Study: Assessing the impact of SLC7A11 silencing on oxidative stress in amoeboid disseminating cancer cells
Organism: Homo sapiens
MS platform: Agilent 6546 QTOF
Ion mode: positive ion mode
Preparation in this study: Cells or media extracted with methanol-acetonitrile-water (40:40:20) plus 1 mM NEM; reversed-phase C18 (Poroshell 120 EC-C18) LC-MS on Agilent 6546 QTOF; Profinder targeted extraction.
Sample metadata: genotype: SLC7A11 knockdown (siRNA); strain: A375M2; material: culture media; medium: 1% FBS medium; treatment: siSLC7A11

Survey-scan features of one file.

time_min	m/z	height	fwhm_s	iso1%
3.87	390.189	1.8e4	10	21
3.87	279.115	1.5e4	16	30
3.87	142.017	8.3e3	20	-
3.87	339.988	7.5e3	19	-
3.87	485.076	5.9e3	13	32
3.87	435.084	5.8e3	9	-
3.89	257.133	1.6e4	15	-
3.89	412.170	1.2e4	11	17
3.89	359.068	8.2e3	12	-
3.89	492.110	7.6e3	10	31
3.89	324.035	6.6e3	15	-
3.89	567.195	5.7e3	12	-
3.90	434.152	2.8e4	10	22
3.90	418.175	1.4e4	11	30
3.90	216.053	1.4e4	20	-
3.90	238.034	7.3e3	18	-
3.90	301.109	6.6e3	10	-
3.90	331.995	5.9e3	20	-
3.90	440.169	5.7e3	11	-
3.92	353.051	1.4e4	11	14
3.94	202.037	9.6e3	15	-
3.94	276.074	6.0e3	19	-
3.94	136.047	5.8e3	11	-
3.97	163.052	8.6e3	17	-
4.00	411.106	6.1e3	10	-
4.04	922.004	6.6e3	27	31
4.05	132.986	3.3e4	10	-
4.10	158.995	8.9e3	17	-
4.12	196.906	1.3e4	9	-
4.14	214.917	2.1e4	9	-
4.14	600.280	1.2e4	11	33
4.14	614.296	1.2e4	8	34
4.14	118.920	1.0e4	9	-
4.14	582.269	8.4e3	10	29
4.14	246.933	6.2e3	13	-
4.14	126.127	6.1e3	8	-
4.14	265.021	6.0e3	15	-
4.15	669.290	2.7e4	6	29
4.15	236.899	1.1e4	12	-
4.15	711.311	6.4e3	6	-
